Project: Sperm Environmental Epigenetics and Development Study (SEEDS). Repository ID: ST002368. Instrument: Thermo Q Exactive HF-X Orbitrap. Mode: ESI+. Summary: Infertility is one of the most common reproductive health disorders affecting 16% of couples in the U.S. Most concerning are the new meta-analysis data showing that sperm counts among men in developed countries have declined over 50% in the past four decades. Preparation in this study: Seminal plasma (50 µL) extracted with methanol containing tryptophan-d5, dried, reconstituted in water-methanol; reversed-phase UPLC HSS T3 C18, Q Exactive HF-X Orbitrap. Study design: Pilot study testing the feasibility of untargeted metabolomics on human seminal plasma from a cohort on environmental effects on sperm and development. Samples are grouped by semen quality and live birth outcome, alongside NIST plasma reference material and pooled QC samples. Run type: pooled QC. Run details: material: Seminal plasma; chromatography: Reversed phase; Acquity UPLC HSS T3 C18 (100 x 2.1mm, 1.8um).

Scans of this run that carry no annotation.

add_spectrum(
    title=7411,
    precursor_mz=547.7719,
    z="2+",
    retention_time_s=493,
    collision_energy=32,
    ions=[
    (84.0443,134),
    (86.0962,228),
    (87.0550,78),
    (101.0719,84),
    (110.0721,358),
    (119.0500,63),
    (119.0816,68),
    (120.0814,139),
    (129.1023,123),
    (133.0609,566),
    (136.0757,999),
    (164.1240,53),
    (165.0539,76),
    (182.0819,133),
    (201.1227,62),
    (245.0753,68),
    (262.0676,63),
    (263.1438,72),
    (279.0969,113),
    (296.1249,334),
    (376.2534,80),
    (541.9255,111),
    (553.6152,60),
    (700.3289,70),
    (722.3697,75)
]
)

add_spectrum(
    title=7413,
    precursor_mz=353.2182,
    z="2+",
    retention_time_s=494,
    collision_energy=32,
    ions=[
    (86.0965,999),
    (110.0715,445),
    (203.0200,303),
    (226.5566,323),
    (244.5420,327),
    (252.3632,338),
    (319.9028,392),
    (320.8928,401),
    (344.2142,425),
    (478.5327,349)
]
)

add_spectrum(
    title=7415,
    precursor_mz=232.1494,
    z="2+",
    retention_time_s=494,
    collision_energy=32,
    ions=[
    (81.0336,129),
    (84.9597,161),
    (85.0285,459),
    (99.0805,104),
    (114.1022,229),
    (120.0809,120),
    (132.0798,162),
    (143.0710,582),
    (143.1071,134),
    (152.0959,619),
    (152.5952,113),
    (166.0942,150),
    (173.0501,268),
    (173.0819,139),
    (174.1287,222),
    (183.9122,999),
    (185.9242,126),
    (199.9440,307),
    (201.0440,372),
    (201.9222,236),
    (203.9387,167),
    (205.0105,171),
    (209.1438,500),
    (213.9592,177),
    (214.1470,125),
    (217.9538,563),
    (219.0282,263),
    (223.1454,136)
]
)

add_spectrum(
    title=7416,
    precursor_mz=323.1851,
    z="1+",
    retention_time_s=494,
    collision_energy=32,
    ions=[
    (72.9366,180),
    (74.9736,127),
    (86.0956,129),
    (143.0854,200),
    (145.1006,145),
    (155.0885,139),
    (155.8910,137),
    (190.8733,443),
    (191.8787,148),
    (206.8684,179),
    (207.8743,148),
    (208.8825,999),
    (218.8683,862),
    (219.8679,155),
    (220.8821,227),
    (224.8784,173),
    (244.8866,131),
    (255.0250,136),
    (276.8736,206),
    (287.1614,276),
    (302.7779,229),
    (305.1764,174),
    (308.9307,531)
]
)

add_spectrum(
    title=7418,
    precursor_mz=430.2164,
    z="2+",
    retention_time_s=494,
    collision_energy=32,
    ions=[
    (86.0965,360),
    (171.1135,18),
    (284.1278,18),
    (289.0518,16),
    (308.1038,21),
    (316.6164,25),
    (350.6578,16),
    (354.6674,39),
    (355.1641,30),
    (364.1573,24),
    (364.6510,30),
    (373.1621,26),
    (373.6722,70),
    (374.1838,18),
    (407.1945,18),
    (411.2079,25),
    (412.1112,22),
    (420.6948,18),
    (421.1914,37),
    (430.2171,999),
    (437.2146,39),
    (483.2235,31),
    (565.2700,29),
    (611.2661,55),
    (678.3627,24),
    (724.3594,58),
    (837.4460,178),
    (838.4463,59)
]
)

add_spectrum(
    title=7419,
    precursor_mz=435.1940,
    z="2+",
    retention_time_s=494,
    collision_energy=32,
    ions=[
    (84.0445,170),
    (86.0965,999),
    (101.0713,220),
    (220.0735,103),
    (226.0730,94),
    (235.0788,62),
    (257.5907,53),
    (290.1008,126),
    (298.0977,97),
    (298.6039,64),
    (299.1088,256),
    (304.1014,158),
    (304.5986,64),
    (312.6076,97),
    (313.1055,854),
    (313.6061,211),
    (340.6433,70),
    (354.0519,54),
    (355.6494,178),
    (356.1016,56),
    (369.6480,242),
    (370.1511,92),
    (376.1633,155),
    (385.6549,62),
    (391.1679,262),
    (391.6671,103),
    (426.6846,53),
    (467.1344,148)
]
)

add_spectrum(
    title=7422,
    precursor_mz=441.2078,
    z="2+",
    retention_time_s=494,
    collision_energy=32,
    ions=[
    (84.0804,33),
    (86.0964,80),
    (110.0706,20),
    (129.1024,34),
    (217.0450,13),
    (255.1059,15),
    (289.1359,13),
    (318.6069,20),
    (407.2026,22),
    (417.2089,24),
    (423.1619,19),
    (426.1992,129),
    (426.7051,46),
    (432.2067,66),
    (432.6893,17),
    (441.2057,999),
    (452.2213,16),
    (535.2592,43),
    (545.2313,14),
    (648.3370,20),
    (829.4091,67),
    (841.4012,25),
    (859.4320,78)
]
)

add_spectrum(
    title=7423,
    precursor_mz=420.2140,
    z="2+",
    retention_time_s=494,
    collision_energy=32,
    ions=[
    (86.0965,999),
    (87.1001,162),
    (132.1022,105),
    (143.1184,54),
    (171.1127,84),
    (297.6363,36),
    (340.1817,59),
    (340.6734,34),
    (354.6638,26),
    (370.1377,22),
    (411.2063,28),
    (453.1802,32),
    (498.1939,39),
    (499.1932,37),
    (565.2698,22),
    (566.2641,48),
    (593.2612,29),
    (594.2533,53),
    (595.2493,29),
    (611.2931,22),
    (612.2839,43),
    (667.3289,29),
    (668.3436,82),
    (679.3470,26),
    (707.3420,41),
    (724.3682,46),
    (725.3616,237),
    (726.3517,47)
]
)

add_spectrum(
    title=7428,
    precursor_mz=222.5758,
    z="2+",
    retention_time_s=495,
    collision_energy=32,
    ions=[
    (84.0444,64),
    (207.0320,72),
    (209.0109,29),
    (215.5677,21),
    (225.0428,999),
    (227.0218,96)
]
)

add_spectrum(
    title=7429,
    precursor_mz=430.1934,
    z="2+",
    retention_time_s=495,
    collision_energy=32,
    ions=[
    (84.0443,56),
    (86.0965,999),
    (110.0709,72),
    (171.1150,58),
    (284.1329,51),
    (287.0333,80),
    (289.0482,51),
    (294.1049,74),
    (308.1050,64),
    (329.0830,73),
    (350.6517,54),
    (354.6666,113),
    (355.1651,74),
    (364.1483,50),
    (364.6513,112),
    (373.1604,66),
    (373.6702,212),
    (402.0940,61),
    (412.1204,129),
    (421.1919,162),
    (437.2089,80),
    (483.2233,117),
    (545.2123,68),
    (565.2763,91),
    (611.2726,165),
    (724.3567,181),
    (837.4429,551),
    (838.4346,176)
]
)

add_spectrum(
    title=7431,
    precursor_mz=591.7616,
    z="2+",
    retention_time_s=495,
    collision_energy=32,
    ions=[
    (84.0447,48),
    (84.0808,64),
    (86.0967,111),
    (87.0553,35),
    (101.0710,39),
    (110.0713,213),
    (120.0811,124),
    (129.1019,67),
    (136.0755,71),
    (147.0774,28),
    (201.1237,30),
    (237.1265,53),
    (392.1141,45),
    (510.7546,29),
    (519.2399,58),
    (519.7443,38),
    (538.7762,29),
    (539.2355,28),
    (548.2532,49),
    (548.7522,34),
    (561.2618,45),
    (569.7662,999),
    (570.2673,531),
    (570.7711,33),
    (587.5424,54),
    (587.7681,42),
    (645.2186,42),
    (695.3552,33)
]
)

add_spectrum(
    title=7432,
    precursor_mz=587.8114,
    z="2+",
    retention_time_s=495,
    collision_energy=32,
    ions=[
    (84.0447,82),
    (84.0811,190),
    (86.0968,72),
    (110.0715,223),
    (120.0808,168),
    (129.1023,185),
    (130.0865,65),
    (136.0765,33),
    (147.1126,52),
    (164.1176,24),
    (186.0908,38),
    (201.1237,33),
    (231.1121,136),
    (235.1205,37),
    (237.1359,24),
    (315.1974,30),
    (332.1948,40),
    (458.7576,29),
    (460.2805,80),
    (567.3224,35),
    (570.3027,26),
    (579.2959,41),
    (585.3134,31),
    (587.8098,999),
    (811.9167,22),
    (843.4186,33),
    (900.4832,23),
    (1028.5061,25)
]
)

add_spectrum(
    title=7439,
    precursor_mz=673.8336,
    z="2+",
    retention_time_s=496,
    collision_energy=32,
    ions=[
    (110.0716,999),
    (120.0811,312),
    (124.7149,124),
    (129.1024,345),
    (130.0506,378),
    (136.0768,504),
    (147.0766,276),
    (157.1015,106),
    (171.2449,120),
    (173.1284,160),
    (201.1234,164),
    (227.0661,160),
    (244.0963,134),
    (441.1992,178),
    (469.1957,216),
    (666.3255,232),
    (788.0348,154),
    (793.0490,183),
    (793.3723,178),
    (794.0387,202)
]
)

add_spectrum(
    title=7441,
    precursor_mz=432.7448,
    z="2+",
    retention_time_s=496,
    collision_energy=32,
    ions=[
    (84.0443,108),
    (84.0804,155),
    (86.0964,191),
    (87.0555,92),
    (101.0710,210),
    (102.0554,51),
    (120.0807,407),
    (129.1020,539),
    (132.1020,54),
    (133.0615,46),
    (144.0811,80),
    (162.0906,140),
    (196.1446,92),
    (197.1283,90),
    (207.1126,999),
    (208.1150,89),
    (214.1551,58),
    (235.1082,154),
    (240.1341,175),
    (258.1460,51),
    (260.1981,149),
    (306.6880,71),
    (363.1674,61),
    (389.2363,106),
    (502.3217,80),
    (612.3697,58),
    (613.3535,109),
    (630.3763,125)
]
)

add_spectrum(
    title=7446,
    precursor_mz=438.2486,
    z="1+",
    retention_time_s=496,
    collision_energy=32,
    ions=[
    (70.0289,67),
    (81.0698,58),
    (88.0391,42),
    (91.0543,35),
    (93.0702,44),
    (95.0857,58),
    (105.0698,37),
    (112.0394,201),
    (116.0343,604),
    (119.0858,58),
    (121.1010,38),
    (130.0496,36),
    (131.0857,48),
    (132.0656,60),
    (133.1015,45),
    (145.1013,49),
    (158.0449,696),
    (159.1158,50),
    (169.1005,35),
    (185.1313,41),
    (212.0912,36),
    (225.1647,54),
    (243.1745,40),
    (261.1855,60),
    (393.2825,60),
    (402.2271,77),
    (420.2384,271),
    (438.2449,999)
]
)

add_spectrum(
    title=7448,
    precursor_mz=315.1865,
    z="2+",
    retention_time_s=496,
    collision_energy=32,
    ions=[
    (81.0701,114),
    (93.0702,103),
    (110.0716,422),
    (129.0710,97),
    (131.0853,132),
    (143.0852,111),
    (145.1008,133),
    (156.0772,210),
    (159.1160,105),
    (169.1013,120),
    (173.0962,97),
    (185.0969,116),
    (185.1329,92),
    (187.1131,90),
    (195.1156,104),
    (199.1128,199),
    (201.1270,104),
    (213.1282,215),
    (231.1393,89),
    (261.1656,108),
    (269.1906,100),
    (275.1234,124),
    (279.1755,226),
    (283.1805,133),
    (297.1828,999),
    (301.0599,431),
    (306.1810,567),
    (306.6781,263)
]
)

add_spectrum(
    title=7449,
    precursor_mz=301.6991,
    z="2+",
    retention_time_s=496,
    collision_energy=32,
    ions=[
    (52.7341,64),
    (55.5894,66),
    (55.7125,57),
    (75.3480,61),
    (98.2302,75),
    (110.0717,718),
    (138.9413,65),
    (175.0440,73),
    (178.4435,92),
    (198.9823,64),
    (268.9290,93),
    (283.0503,110),
    (287.8663,81),
    (292.6873,77),
    (301.6985,999),
    (319.0907,90),
    (420.3164,143),
    (465.3361,160),
    (510.9525,73)
]
)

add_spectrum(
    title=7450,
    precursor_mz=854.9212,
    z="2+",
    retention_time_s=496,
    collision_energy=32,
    ions=[
    (129.0656,132),
    (130.0501,309),
    (147.0766,426),
    (169.1331,183),
    (183.0758,111),
    (197.1284,131),
    (216.0978,129),
    (217.0816,269),
    (226.1180,248),
    (234.1080,999),
    (240.0981,157),
    (257.1238,162),
    (268.1664,137),
    (311.1341,683),
    (313.1523,198),
    (328.1601,181),
    (439.1945,867),
    (440.1962,179),
    (570.2349,728),
    (571.2342,200),
    (580.3015,139),
    (600.3290,108),
    (669.3048,370),
    (670.2900,105),
    (679.3774,352),
    (912.4849,408),
    (913.4749,125),
    (1040.5435,104)
]
)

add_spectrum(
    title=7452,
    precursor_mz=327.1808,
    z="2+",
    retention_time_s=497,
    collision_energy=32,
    ions=[
    (57.8198,209),
    (78.4293,190),
    (96.5160,187),
    (98.9841,999),
    (123.0430,522),
    (174.9933,294),
    (281.1740,346),
    (298.4902,227),
    (302.7863,345),
    (304.1768,818),
    (304.6821,264),
    (313.2044,294),
    (443.5960,271)
]
)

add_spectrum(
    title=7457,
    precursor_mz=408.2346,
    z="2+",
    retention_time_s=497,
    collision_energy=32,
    ions=[
    (72.7137,44),
    (75.2219,50),
    (81.0698,70),
    (82.0283,133),
    (84.0447,158),
    (86.0965,699),
    (93.0699,42),
    (95.0855,58),
    (101.0716,79),
    (105.0698,50),
    (119.0867,90),
    (120.7972,48),
    (128.0343,999),
    (128.0544,77),
    (129.0684,58),
    (132.1021,212),
    (133.1010,48),
    (183.1119,50),
    (197.1289,74),
    (217.5355,51),
    (245.1883,76),
    (261.1855,81),
    (286.1473,99),
    (302.7714,69),
    (372.2163,127),
    (390.2288,490),
    (571.2840,62)
]
)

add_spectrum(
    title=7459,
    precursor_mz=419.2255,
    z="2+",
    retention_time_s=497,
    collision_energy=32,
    ions=[
    (61.4167,63),
    (78.3076,65),
    (78.6398,73),
    (84.0452,60),
    (86.0966,999),
    (116.0708,97),
    (129.1021,109),
    (132.1020,147),
    (143.1197,64),
    (160.0340,454),
    (160.2439,61),
    (161.0381,152),
    (164.8898,71),
    (171.1137,159),
    (186.1263,72),
    (339.6831,105),
    (593.2758,85),
    (724.3527,247)
]
)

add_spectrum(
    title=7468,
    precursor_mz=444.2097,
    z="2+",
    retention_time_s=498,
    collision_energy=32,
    ions=[
    (86.0964,141),
    (88.0397,115),
    (102.0553,68),
    (133.0611,112),
    (136.0759,99),
    (155.0436,88),
    (172.0290,103),
    (181.0611,136),
    (199.0711,67),
    (217.0820,350),
    (245.0776,244),
    (285.0903,95),
    (301.0807,86),
    (303.1013,122),
    (318.1037,91),
    (319.1000,62),
    (329.0805,404),
    (347.0922,229),
    (358.1610,74),
    (412.1180,999),
    (416.1396,61),
    (417.1786,86),
    (430.1289,920),
    (435.3216,64),
    (483.2944,75),
    (530.2618,113),
    (626.3075,72),
    (643.3430,257)
]
)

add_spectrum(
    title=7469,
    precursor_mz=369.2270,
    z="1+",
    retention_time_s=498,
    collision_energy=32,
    ions=[
    (67.0550,485),
    (81.0698,561),
    (84.0815,563),
    (95.0862,614),
    (109.1014,510),
    (119.0857,485),
    (121.1019,600),
    (131.0850,315),
    (133.0999,433),
    (135.1179,566),
    (145.1011,676),
    (147.1171,953),
    (161.1335,479),
    (199.1141,341),
    (287.2036,378),
    (297.1853,497),
    (315.1942,639),
    (333.2060,999)
]
)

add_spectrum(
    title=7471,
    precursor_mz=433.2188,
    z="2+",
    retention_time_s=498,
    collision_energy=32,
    ions=[
    (72.0809,120),
    (84.0442,62),
    (84.0807,54),
    (86.0965,341),
    (87.0552,260),
    (88.0393,109),
    (116.0340,55),
    (119.0491,56),
    (120.0811,64),
    (129.1024,107),
    (133.0608,999),
    (133.0832,91),
    (136.0758,872),
    (137.0799,90),
    (181.0612,89),
    (199.0741,60),
    (207.1116,164),
    (217.0814,438),
    (227.1765,84),
    (245.0768,723),
    (246.0830,53),
    (279.0979,191),
    (296.1222,180),
    (358.1587,437),
    (359.1680,52),
    (433.2136,205),
    (471.2439,228),
    (570.3179,63)
]
)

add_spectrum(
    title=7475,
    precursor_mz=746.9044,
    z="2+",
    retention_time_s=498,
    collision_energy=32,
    ions=[
    (110.0717,51),
    (116.0704,68),
    (120.0808,100),
    (129.1022,305),
    (130.0503,43),
    (147.0765,54),
    (162.0914,30),
    (186.1232,78),
    (207.1128,266),
    (214.1564,28),
    (217.0836,35),
    (234.1090,69),
    (235.1067,84),
    (240.1348,52),
    (276.1353,23),
    (363.1660,84),
    (419.2252,45),
    (476.2507,28),
    (548.2754,32),
    (629.8502,25),
    (630.3556,24),
    (647.3316,27),
    (673.8625,33),
    (737.8976,29),
    (738.3926,25),
    (746.9050,999),
    (846.4684,26),
    (1017.5610,29)
]
)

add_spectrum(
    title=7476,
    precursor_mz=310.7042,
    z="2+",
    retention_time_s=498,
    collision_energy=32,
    ions=[
    (54.1988,139),
    (84.0808,480),
    (96.9391,150),
    (107.0496,165),
    (110.0707,626),
    (113.9622,193),
    (147.1135,187),
    (202.8737,162),
    (208.8849,367),
    (216.8804,174),
    (218.8684,339),
    (220.8843,252),
    (225.0450,230),
    (236.8778,267),
    (263.8970,176),
    (264.8750,257),
    (284.8828,262),
    (292.6961,524),
    (296.9109,725),
    (301.6972,318),
    (310.7045,999)
]
)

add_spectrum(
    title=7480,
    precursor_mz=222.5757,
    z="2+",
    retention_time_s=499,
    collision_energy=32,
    ions=[
    (84.0445,222),
    (119.0316,28),
    (128.0366,50),
    (137.0497,21),
    (172.0283,47),
    (190.0385,26),
    (206.5627,35),
    (207.0319,89),
    (209.0126,34),
    (215.5681,72),
    (225.0431,999),
    (227.0219,102),
    (303.1049,22),
    (329.0811,32)
]
)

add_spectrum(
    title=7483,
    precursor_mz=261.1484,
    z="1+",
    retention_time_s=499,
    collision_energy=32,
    ions=[
    (69.0700,89),
    (93.0702,104),
    (105.0699,57),
    (109.0651,52),
    (121.0651,109),
    (131.0856,52),
    (133.1013,50),
    (135.0805,170),
    (137.0600,137),
    (145.0654,66),
    (147.0802,65),
    (149.0601,55),
    (151.0755,91),
    (159.0833,77),
    (159.1162,100),
    (161.0966,73),
    (163.0756,347),
    (165.0915,112),
    (173.0967,64),
    (173.1331,104),
    (175.1111,61),
    (183.1161,52),
    (201.1278,208),
    (215.1439,98),
    (219.1377,77),
    (233.1536,265),
    (243.1374,253),
    (261.1456,999)
]
)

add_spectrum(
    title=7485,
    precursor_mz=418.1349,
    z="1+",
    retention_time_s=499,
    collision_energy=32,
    ions=[
    (70.0650,23),
    (84.0446,10),
    (91.0534,15),
    (160.0346,480),
    (160.0592,11),
    (241.0979,13),
    (293.0881,15),
    (303.0690,11),
    (307.1049,11),
    (321.0814,51),
    (390.1411,26),
    (418.1355,999)
]
)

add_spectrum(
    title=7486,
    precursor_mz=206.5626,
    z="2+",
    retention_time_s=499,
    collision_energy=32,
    ions=[
    (83.9298,126),
    (84.0448,38),
    (84.9378,45),
    (84.9592,93),
    (101.9405,39),
    (102.9483,103),
    (116.0528,97),
    (119.9511,44),
    (127.9563,508),
    (128.9575,58),
    (128.9855,41),
    (130.9433,46),
    (141.9349,145),
    (144.9587,167),
    (145.9666,783),
    (145.9928,42),
    (146.9687,112),
    (146.9966,54),
    (159.9457,418),
    (160.9471,53),
    (163.9768,246),
    (165.0077,47),
    (173.9607,102),
    (174.9911,59),
    (177.9565,849),
    (178.9569,112),
    (191.9718,999),
    (192.9698,122)
]
)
